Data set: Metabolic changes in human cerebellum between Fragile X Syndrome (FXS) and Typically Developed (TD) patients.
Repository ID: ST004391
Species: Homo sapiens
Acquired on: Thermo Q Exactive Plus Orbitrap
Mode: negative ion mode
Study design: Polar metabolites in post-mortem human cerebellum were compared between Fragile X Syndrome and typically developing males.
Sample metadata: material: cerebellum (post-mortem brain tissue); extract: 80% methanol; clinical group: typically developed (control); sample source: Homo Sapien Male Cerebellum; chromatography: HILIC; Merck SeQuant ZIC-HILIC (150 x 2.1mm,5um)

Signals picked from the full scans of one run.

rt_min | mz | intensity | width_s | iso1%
4.67 | 167.931 | 4.5e4 | 10 | -
4.67 | 216.088 | 4.3e4 | 20 | -
4.67 | 210.078 | 3.5e4 | 7 | -
4.67 | 108.055 | 3.3e4 | 10 | -
4.67 | 115.050 | 3.3e4 | 16 | -
4.67 | 138.019 | 2.3e4 | 42 | -
4.70 | 130.050 | 1.9e5 | 16 | -
4.70 | 201.077 | 4.2e4 | 16 | -
4.70 | 172.105 | 2.5e4 | 25 | -
4.70 | 186.114 | 2.4e4 | 19 | -
4.70 | 327.024 | 1.0e5 | 9 | 10
4.72 | 82.028 | 1.8e5 | 9 | -
4.72 | 134.035 | 1.7e5 | 17 | -
4.72 | 136.051 | 1.7e5 | 15 | -
4.72 | 150.066 | 1.5e5 | 19 | -
4.72 | 186.078 | 1.5e5 | 19 | -
4.72 | 130.040 | 1.4e5 | 16 | -
4.72 | 122.035 | 1.2e5 | 19 | -
4.72 | 124.050 | 1.1e5 | 16 | -
4.72 | 147.067 | 1.1e5 | 13 | -
4.72 | 189.077 | 1.0e5 | 13 | -
4.72 | 114.018 | 8.6e4 | 13 | -
4.72 | 95.024 | 7.8e4 | 19 | -
4.72 | 97.039 | 6.4e4 | 23 | -
4.72 | 134.071 | 6.3e4 | 12 | -
4.72 | 125.034 | 6.0e4 | 7 | -
4.72 | 187.062 | 5.9e4 | 16 | -
4.72 | 166.017 | 4.6e4 | 13 | -
4.72 | 160.051 | 4.5e4 | 12 | -
4.72 | 225.089 | 4.4e4 | 9 | -
4.72 | 133.059 | 4.0e4 | 12 | -
4.72 | 604.035 | 3.4e4 | 28 | -
4.72 | 164.046 | 3.4e4 | 12 | -
4.72 | 97.028 | 3.1e4 | 22 | -
4.72 | 239.105 | 3.1e4 | 7 | -
4.72 | 94.028 | 3.0e4 | 28 | -
4.72 | 230.104 | 2.9e4 | 10 | -
4.75 | 181.050 | 8.8e4 | 13 | -
4.75 | 611.043 | 2.7e4 | 10 | -
4.77 | 131.035 | 1.5e5 | 12 | -
4.77 | 118.040 | 1.0e5 | 17 | -
4.77 | 190.072 | 8.1e4 | 19 | -
4.77 | 198.078 | 7.8e4 | 15 | -
4.77 | 378.061 | 5.6e4 | 15 | -
4.77 | 146.071 | 5.4e4 | 16 | -
4.77 | 213.089 | 5.3e4 | 12 | -
4.77 | 212.094 | 4.0e4 | 13 | -
4.77 | 151.050 | 3.2e4 | 28 | -
4.77 | 113.023 | 2.8e4 | 41 | -
4.77 | 119.060 | 2.8e4 | 9 | -
4.77 | 159.102 | 2.5e4 | 15 | -
4.77 | 151.039 | 2.2e4 | 7 | -
4.77 | 122.032 | 2.2e4 | 7 | -
4.77 | 242.104 | 2.0e4 | 13 | -
4.80 | 279.039 | 8.6e4 | 12 | -
4.80 | 100.932 | 6.9e4 | 12 | -
4.80 | 281.992 | 6.1e4 | 10 | -
4.80 | 555.239 | 5.4e4 | 13 | -
4.80 | 569.254 | 5.3e4 | 14 | -
4.80 | 132.922 | 2.0e4 | 6 | -
4.80 | 583.270 | 3.2e4 | 15 | -
4.80 | 454.150 | 3.0e4 | 12 | -
4.80 | 239.997 | 2.2e4 | 9 | -
4.82 | 87.044 | 1.4e5 | 215 | -
4.82 | 342.988 | 1.1e5 | 15 | 20
4.82 | 147.044 | 6.0e4 | 10 | -
4.82 | 173.117 | 2.8e4 | 80 | -
4.82 | 281.018 | 2.7e4 | 13 | -
4.82 | 213.149 | 2.3e4 | 6 | -
4.82 | 305.037 | 2.8e4 | 12 | 26
4.82 | 385.071 | 2.1e4 | 10 | -
4.84 | 244.065 | 1.0e5 | 13 | -
4.84 | 265.044 | 8.6e4 | 13 | -
4.84 | 362.000 | 8.0e4 | 15 | -
4.84 | 173.092 | 7.3e4 | 26 | -
4.84 | 408.141 | 6.6e4 | 9 | -
4.84 | 359.004 | 2.6e4 | 13 | -
4.84 | 283.987 | 2.6e4 | 12 | -
4.84 | 249.049 | 2.5e4 | 13 | -
4.84 | 382.980 | 2.0e4 | 13 | -
4.85 | 263.997 | 3.6e4 | 10 | -
4.87 | 178.017 | 1.7e5 | 13 | -
4.87 | 90.932 | 1.5e5 | 137 | -
4.87 | 143.915 | 1.0e5 | 123 | -
4.87 | 238.002 | 6.0e4 | 13 | -
4.87 | 360.974 | 3.4e4 | 13 | -
4.87 | 136.996 | 3.3e4 | 10 | -
4.87 | 281.036 | 3.3e4 | 12 | 11
4.87 | 139.006 | 3.2e4 | 31 | -
4.87 | 144.066 | 2.9e4 | 23 | -
4.87 | 137.891 | 2.6e4 | 64 | -
4.87 | 145.086 | 2.4e4 | 41 | -
4.89 | 123.044 | 1.0e5 | 91 | -
4.89 | 110.023 | 4.2e4 | 35 | -
4.89 | 100.003 | 2.7e4 | 7 | -
4.92 | 148.051 | 1.1e5 | 13 | -
4.92 | 108.933 | 6.7e4 | 285 | -
4.92 | 116.923 | 3.3e4 | 10 | -
4.94 | 84.008 | 1.9e5 | 19 | -
4.94 | 245.078 | 4.3e4 | 12 | -
